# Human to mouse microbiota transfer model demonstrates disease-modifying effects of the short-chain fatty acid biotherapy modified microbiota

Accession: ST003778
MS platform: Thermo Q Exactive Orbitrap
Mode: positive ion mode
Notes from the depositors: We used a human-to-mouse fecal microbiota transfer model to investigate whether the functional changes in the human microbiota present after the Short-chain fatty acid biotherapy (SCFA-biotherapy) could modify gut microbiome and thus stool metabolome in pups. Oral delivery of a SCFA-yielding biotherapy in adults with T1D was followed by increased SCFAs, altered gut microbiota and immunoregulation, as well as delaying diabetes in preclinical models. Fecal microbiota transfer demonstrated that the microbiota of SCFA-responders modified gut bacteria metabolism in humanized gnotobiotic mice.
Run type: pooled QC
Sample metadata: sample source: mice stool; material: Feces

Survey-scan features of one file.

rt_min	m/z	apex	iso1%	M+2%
3.59	413.2104	2.8e6	-	-
3.59	288.2539	1.7e6	-	-
3.59	123.1171	1.4e6	-	-
3.59	365.2691	1.2e6	-	-
3.59	417.2980	1.0e6	-	-
3.59	585.3323	1.0e6	-	-
3.60	296.2583	1.5e6	-	-
3.60	660.5052	1.4e6	-	-
3.60	243.2110	1.3e6	-	-
3.60	746.4655	1.0e6	-	-
3.60	478.3566	1.0e6	-	-
3.62	545.3349	4.5e6	-	-
3.62	526.3155	3.0e6	29	-
3.62	325.2379	2.0e6	-	-
3.62	199.1699	1.9e6	-	-
3.62	399.1971	1.6e6	-	-
3.62	216.1470	1.4e6	-	-
3.62	724.4514	1.4e6	-	-
3.62	405.3016	1.2e6	-	-
3.62	602.3088	1.1e6	-	-
3.63	328.2500	3.6e6	-	-
3.63	514.2915	2.3e6	-	-
3.63	543.2823	2.2e6	37	-
3.63	376.2601	1.7e6	-	-
3.63	294.2151	1.6e6	-	-
3.63	416.2166	1.5e6	-	-
3.63	466.2286	1.4e6	-	-
3.63	314.2413	1.2e6	-	-
3.63	615.3400	1.2e6	-	-
3.63	394.2605	1.2e6	-	-
3.63	223.1699	1.1e6	-	-
3.65	364.1581	2.8e6	-	-
3.65	384.1843	1.9e6	-	-
3.65	298.2739	1.5e6	-	-
3.65	502.3526	1.4e6	-	-
3.65	319.2269	1.4e6	-	-
3.65	155.1071	1.3e6	-	-
3.65	439.3219	1.2e6	-	-
3.65	503.9899	1.2e6	-	-
3.65	259.1910	1.2e6	-	-
3.65	540.3910	1.1e6	-	-
3.66	488.2401	3.2e6	26	-
3.66	555.2824	1.7e6	-	-
3.66	474.3005	1.5e6	-	-
3.66	542.4069	1.3e6	-	-
3.66	768.4767	1.2e6	-	-
3.66	533.0060	1.2e6	147	-
3.66	349.2378	1.1e6	-	-
3.68	261.2217	3.5e6	21	-
3.68	404.3024	1.9e6	-	-
3.68	173.1178	1.4e6	-	-
3.68	458.2288	1.3e6	-	-
3.68	159.0656	1.1e6	-	-
3.68	571.3513	1.1e6	-	-
3.68	666.4592	1.0e6	-	-
3.69	433.2420	2.6e6	-	-
3.69	295.1917	2.4e6	-	-
3.69	109.1013	1.8e6	-	-
3.69	308.2074	1.4e6	-	-
3.69	658.4121	1.3e6	-	-
3.69	488.9796	1.1e6	-	-
3.71	313.2379	5.2e6	-	-
3.71	460.2443	1.5e6	-	-
3.71	322.2746	1.3e6	-	-
3.71	361.2383	1.2e6	-	-
3.72	423.3621	2.3e6	-	-
3.72	431.3148	1.8e6	-	-
3.72	149.0237	1.6e6	-	-
3.72	636.3994	1.3e6	-	-
3.72	234.1578	1.2e6	-	-
3.74	236.1134	4.4e6	-	-
3.74	300.2899	3.7e6	-	-
3.74	95.0859	1.2e6	-	-
3.74	118.0653	1.2e6	-	-
3.74	223.0969	1.1e6	-	-
3.74	313.2010	1.1e6	-	-
3.74	476.2403	1.1e6	-	-
3.75	547.3502	2.6e6	-	-
3.75	277.1810	1.7e6	-	-
3.75	410.1638	1.5e6	-	-
3.75	680.4230	1.3e6	-	-
3.75	177.0552	1.3e6	-	-
3.77	550.3424	2.7e6	40	-
3.77	275.2009	2.2e6	-	-
3.77	269.2117	1.4e6	-	-
3.77	551.3081	1.4e6	-	-
3.77	577.3681	1.2e6	-	-
3.77	510.2719	1.1e6	-	-
3.77	392.2541	1.1e6	-	-
3.78	334.2961	2.2e6	-	-
3.78	501.3075	1.9e6	-	-
3.78	326.2333	1.9e6	-	-
3.78	367.2479	1.8e6	-	-
3.80	557.2973	2.4e6	-	-
3.80	396.1481	2.0e6	-	-
3.80	396.2751	1.6e6	-	-
3.80	473.3271	1.3e6	-	-
3.80	344.2431	1.1e6	-	-
3.81	462.2601	2.9e6	-	-
3.81	319.1908	2.1e6	-	-
